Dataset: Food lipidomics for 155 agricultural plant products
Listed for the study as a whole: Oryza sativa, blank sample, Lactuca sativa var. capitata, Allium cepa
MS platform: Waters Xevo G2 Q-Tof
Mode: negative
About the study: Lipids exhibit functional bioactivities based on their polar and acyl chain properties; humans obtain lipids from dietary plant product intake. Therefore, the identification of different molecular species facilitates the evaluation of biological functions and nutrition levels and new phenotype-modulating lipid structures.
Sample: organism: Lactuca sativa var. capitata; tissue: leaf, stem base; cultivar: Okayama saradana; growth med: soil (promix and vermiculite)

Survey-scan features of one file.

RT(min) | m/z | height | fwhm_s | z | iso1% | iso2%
2.07 | 221.843 | 8.2e2 | 7 | - | - | -
2.11 | 180.840 | 7.8e2 | 7 | - | - | -
2.16 | 610.372 | 7.4e3 | 5 | 1 | 29 | -
2.16 | 493.294 | 6.8e3 | 5 | 1 | 25 | -
2.17 | 550.349 | 9.7e2 | 3 | - | - | -
2.21 | 195.808 | 7.0e2 | 1 | - | - | -
2.21 | 176.844 | 8.8e2 | 19 | - | - | -
2.25 | 180.839 | 8.2e2 | 5 | - | - | -
2.27 | 660.424 | 1.1e3 | 4 | - | - | -
2.28 | 460.063 | 1.4e3 | 4 | - | - | -
2.29 | 299.223 | 3.6e4 | 4 | 1 | 19 | 3
2.29 | 227.203 | 3.0e3 | 4 | - | - | -
2.29 | 462.070 | 9.0e2 | 5 | - | - | -
2.33 | 770.452 | 2.0e3 | 3 | - | - | -
2.34 | 676.415 | 9.1e2 | 2 | - | - | -
2.35 | 753.438 | 8.2e2 | 4 | - | - | -
2.38 | 277.220 | 1.2e3 | 4 | 1 | 32 | -
2.38 | 658.407 | 1.2e3 | 3 | - | - | -
2.39 | 277.215 | 1.2e3 | 2 | - | - | -
2.39 | 671.463 | 8.0e2 | 2 | - | - | -
2.40 | 658.414 | 1.2e3 | 3 | - | - | -
2.41 | 782.459 | 1.4e3 | 4 | 1 | 46 | -
2.42 | 645.414 | 4.3e3 | 5 | - | - | -
2.42 | 635.389 | 1.3e3 | 2 | 1 | 44 | -
2.43 | 646.422 | 2.3e3 | 3 | - | - | -
2.43 | 219.847 | 8.5e2 | 3 | - | - | -
2.45 | 180.843 | 7.4e2 | 7 | - | - | -
2.47 | 636.424 | 2.0e3 | 4 | 1 | 47 | -
2.47 | 313.239 | 1.0e3 | 3 | - | - | -
2.49 | 176.844 | 1.0e3 | 18 | - | - | -
2.50 | 746.458 | 1.6e3 | 4 | - | - | -
2.51 | 747.462 | 7.7e2 | 3 | - | - | -
2.52 | 109.041 | 8.9e2 | 3 | - | - | -
2.52 | 652.421 | 1.1e3 | 3 | 1 | 34 | -
2.52 | 646.415 | 9.4e2 | 3 | - | - | -
2.54 | 313.239 | 5.0e3 | 3 | 1 | 27 | -
2.56 | 635.400 | 1.4e3 | 4 | 1 | 30 | -
2.58 | 634.411 | 2.1e3 | 3 | - | - | -
2.60 | 851.514 | 7.6e2 | 2 | - | - | -
2.62 | 299.260 | 1.0e3 | 3 | - | - | -
2.62 | 195.810 | 7.3e2 | 3 | - | - | -
2.63 | 784.476 | 3.5e3 | 3 | 1 | 50 | 13
2.65 | 178.843 | 1.5e3 | 8 | - | - | -
2.67 | 279.234 | 2.1e3 | 3 | - | - | -
2.68 | 219.845 | 1.1e3 | 4 | - | - | -
2.69 | 968.582 | 8.4e2 | 2 | - | - | -
2.69 | 645.416 | 1.1e3 | 3 | 1 | 48 | -
2.69 | 967.565 | 1.5e3 | 4 | 1 | 47 | 29
2.69 | 997.574 | 1.4e3 | 4 | - | - | -
2.71 | 998.578 | 1.2e3 | 5 | 1 | 35 | -
2.71 | 951.568 | 8.0e2 | 5 | - | - | -
2.74 | 176.845 | 7.5e2 | 6 | - | - | -
2.74 | 831.489 | 7.4e2 | 3 | - | - | -
2.77 | 327.255 | 8.7e3 | 3 | 1 | 19 | -
2.79 | 798.490 | 1.2e3 | 3 | 1 | 74 | -
2.80 | 760.478 | 3.1e3 | 4 | 1 | 43 | -
2.81 | 109.039 | 9.3e2 | 4 | - | - | -
2.88 | 997.570 | 9.8e2 | 4 | 1 | 61 | -
2.88 | 219.847 | 7.4e2 | 4 | - | - | -
2.88 | 255.232 | 1.4e3 | 3 | 1 | 14 | -
2.89 | 857.527 | 1.1e3 | 2 | - | - | -
2.89 | 856.538 | 1.4e3 | 4 | - | - | -
2.90 | 176.844 | 1.1e3 | 7 | - | - | -
2.90 | 219.844 | 7.7e2 | 4 | - | - | -
2.91 | 178.841 | 1.2e3 | 3 | - | - | -
2.93 | 835.520 | 3.5e3 | 5 | - | - | -
2.93 | 851.514 | 2.2e3 | 4 | - | - | -
2.94 | 774.490 | 1.4e3 | 3 | 1 | 49 | 15
2.94 | 843.491 | 9.7e2 | 3 | - | - | -
2.94 | 806.514 | 8.0e2 | 3 | - | - | -
2.95 | 789.512 | 1.3e3 | 4 | 1 | 38 | 16
2.95 | 868.511 | 8.6e2 | 2 | - | - | -
2.95 | 852.516 | 2.1e3 | 5 | 1 | 39 | 12
2.95 | 841.491 | 1.4e3 | 4 | 1 | 52 | -
2.96 | 836.524 | 2.0e3 | 5 | 1 | 40 | 17
2.97 | 825.491 | 1.8e3 | 4 | 1 | 44 | -
2.97 | 787.500 | 7.2e2 | 5 | 1 | 52 | -
2.99 | 605.405 | 9.6e2 | 3 | 1 | 30 | -
2.99 | 341.269 | 1.6e3 | 3 | - | - | -
3.03 | 195.814 | 7.4e2 | 2 | - | - | -
3.03 | 100.934 | 7.1e2 | 16 | - | - | -
3.05 | 840.542 | 7.8e2 | 3 | - | - | -
3.05 | 176.843 | 7.5e2 | 11 | - | - | -
3.06 | 823.471 | 1.3e3 | 4 | 1 | 56 | -
3.07 | 946.607 | 7.1e2 | 3 | 1 | 42 | -
3.08 | 842.554 | 1.5e3 | 4 | - | - | -
3.08 | 858.552 | 4.4e3 | 4 | 1 | 54 | 18
3.11 | 811.468 | 7.5e2 | 4 | - | - | -
3.13 | 816.543 | 6.9e2 | 4 | - | - | -
3.13 | 835.531 | 1.8e3 | 3 | 1 | 49 | -
3.14 | 176.844 | 9.7e2 | 22 | - | - | -
3.14 | 734.475 | 8.4e2 | 4 | 1 | 34 | -
3.14 | 695.472 | 7.5e2 | 4 | - | - | -
3.15 | 609.392 | 1.5e3 | 3 | - | - | -
3.16 | 619.422 | 8.7e3 | 3 | 1 | 38 | 10
3.16 | 611.391 | 8.6e2 | 2 | 1 | 30 | -
3.19 | 355.287 | 6.4e3 | 5 | 1 | 33 | -
3.21 | 837.483 | 1.5e5 | 5 | 1 | 50 | 20
3.21 | 180.840 | 7.5e2 | 5 | - | - | -
3.23 | 935.450 | 1.9e3 | 5 | 1 | 50 | -
